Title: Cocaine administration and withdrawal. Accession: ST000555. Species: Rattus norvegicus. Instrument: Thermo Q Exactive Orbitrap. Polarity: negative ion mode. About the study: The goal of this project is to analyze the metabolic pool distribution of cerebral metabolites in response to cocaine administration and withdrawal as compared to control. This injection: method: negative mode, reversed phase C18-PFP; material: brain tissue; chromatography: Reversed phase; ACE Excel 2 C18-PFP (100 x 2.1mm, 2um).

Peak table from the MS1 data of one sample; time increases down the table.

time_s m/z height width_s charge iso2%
357 792.8 1.2e4 6 - -
357 921.4 1.1e4 4 - -
357 930.6 1.1e4 14 - -
357 643.7 1.0e4 5 - -
357 530.3 1.0e4 2 - -
357 287.3 9.8e3 2 - -
357 476.5 9.1e3 8 - -
357 977.5 8.9e3 6 - -
357 727.4 8.8e3 2 - -
357 915.4 8.4e3 2 - -
357 839.9 8.1e3 4 - -
357 423.5 7.8e3 4 - -
357 243.1 7.6e3 2 - -
357 768.2 7.4e3 4 - -
357 785.4 7.4e3 5 - -
357 517.5 4.0e4 10 - -
357 913.1 2.3e4 7 - -
357 884.7 2.1e4 3 - -
357 865.0 1.9e4 2 1 -
357 732.7 1.9e4 4 - -
357 651.5 1.7e4 11 - -
357 863.0 1.4e4 9 - -
357 676.6 1.2e4 8 - -
357 493.5 1.2e4 4 - -
357 251.0 1.1e4 7 - -
357 896.0 1.0e4 8 - -
357 348.4 9.5e3 6 - -
357 702.9 9.3e3 4 - -
357 323.3 9.3e3 3 - -
357 434.4 9.0e3 2 - -
357 855.9 9.0e3 4 - -
357 807.6 8.6e3 3 - -
357 995.0 8.0e3 7 - -
357 610.5 7.8e3 5 - -
357 341.2 3.8e4 2 1 -
357 789.5 3.6e4 18 - -
357 309.3 3.5e4 3 - -
357 241.3 2.9e4 2 - -
357 892.4 2.8e4 6 - -
357 673.5 2.5e4 8 1 -
357 731.6 2.3e4 11 - -
357 627.3 2.2e4 14 1 -
357 795.2 2.2e4 9 1 -
357 954.9 2.0e4 8 - -
357 577.7 1.8e4 3 - -
357 817.8 1.7e4 3 - -
357 632.0 1.7e4 3 - -
357 339.4 1.6e4 7 - -
357 942.9 1.6e4 2 - -
357 85.0 1.4e4 4 - -
357 984.2 1.4e4 4 1 -
357 745.6 1.3e4 9 - -
357 249.2 1.3e4 8 - -
357 728.6 1.1e4 6 - -
357 451.5 1.1e4 10 - -
357 523.4 1.1e4 7 - -
357 429.0 1.1e4 4 - -
357 444.4 9.9e3 2 - -
357 924.4 9.4e3 4 - -
357 934.3 8.9e3 8 - -
357 950.3 8.8e3 2 - -
357 544.4 8.3e3 3 - -
357 435.3 7.8e3 5 - -
357 843.3 7.7e3 2 - -
357 503.5 7.7e3 2 - -
357 769.4 7.6e3 6 - -
357 695.8 7.5e3 3 - -
357 855.4 7.4e3 4 - -
357 847.1 7.2e3 3 - -
357 764.6 7.1e3 4 - -
357 937.6 6.8e3 3 - -
357 585.4 6.7e3 14 - -
358 432.9 2.7e4 3 - -
358 638.1 2.4e4 6 1 -
358 635.7 1.8e4 2 - -
358 932.0 1.6e4 3 - -
358 929.9 1.5e4 2 - -
358 593.7 1.3e4 4 - -
358 512.5 1.3e4 5 - -
358 310.4 1.3e4 3 - -
358 983.7 1.3e4 4 - -
358 609.7 1.2e4 3 - -
358 591.7 1.1e4 5 - -
358 671.1 9.1e3 5 - -
358 842.2 8.7e3 4 - -
358 705.6 8.6e3 7 - -
358 898.0 8.4e3 8 - -
358 697.1 8.2e3 8 - -
358 961.7 8.0e3 6 - -
358 894.3 8.0e3 3 - -
358 478.4 7.9e3 3 - -
358 452.4 7.6e3 7 - -
358 553.6 7.6e3 9 - -
358 613.5 7.1e3 8 - -
358 431.3 6.6e3 2 - -
358 359.4 3.3e4 8 - -
358 892.0 3.0e4 4 - -
358 561.6 2.9e4 9 1 -
358 916.7 2.3e4 3 - -
358 404.4 2.2e4 6 - -
